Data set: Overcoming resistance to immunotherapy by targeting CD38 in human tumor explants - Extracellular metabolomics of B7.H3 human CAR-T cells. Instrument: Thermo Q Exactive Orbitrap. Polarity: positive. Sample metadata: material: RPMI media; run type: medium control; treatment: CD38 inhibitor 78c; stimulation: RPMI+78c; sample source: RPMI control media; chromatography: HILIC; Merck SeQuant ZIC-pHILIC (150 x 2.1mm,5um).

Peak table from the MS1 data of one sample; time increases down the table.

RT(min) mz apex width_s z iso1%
13.48 147.106 1.9e6 10 - -
13.48 293.218 8.3e5 15 - -
13.48 147.105 7.5e5 10 - -
13.48 147.065 6.9e5 14 - -
13.48 147.102 6.2e5 13 - -
13.48 263.146 6.0e5 89 - -
13.48 130.093 5.5e5 17 - -
13.48 210.109 4.3e5 19 - -
13.49 101.107 4.9e5 19 - -
13.49 207.051 3.7e5 17 - -
13.49 527.252 3.3e5 16 - -
13.51 191.077 3.2e6 22 1 7
13.51 169.095 2.9e6 17 - -
13.51 191.103 1.1e6 19 - -
13.51 112.076 8.9e5 21 - -
13.51 154.124 8.2e5 16 - -
13.51 131.083 6.3e5 15 - -
13.51 194.085 5.9e5 33 - -
13.51 315.200 3.5e5 15 - -
13.53 137.117 4.1e5 16 - -
13.53 855.750 3.8e5 12 - -
13.55 315.188 5.3e5 17 1 26
13.55 845.373 3.3e5 8 1 52
13.57 147.108 2.4e6 8 - -
13.57 600.284 4.0e5 30 - -
13.57 845.495 3.9e5 6 - -
13.57 136.100 3.7e5 15 - -
13.59 123.040 1.5e6 284 - -
13.59 130.082 1.4e6 13 - -
13.59 149.117 1.3e6 19 - -
13.59 359.164 8.9e5 19 1 18
13.59 147.162 5.3e5 17 - -
13.59 90.095 4.1e5 15 - -
13.61 147.066 5.7e5 20 - -
13.61 147.122 5.5e5 22 - -
13.61 99.092 4.4e5 20 - -
13.61 855.813 3.8e5 22 - -
13.65 147.120 1.3e6 9 - -
13.65 582.273 6.9e5 37 - -
13.65 147.123 3.3e5 19 - -
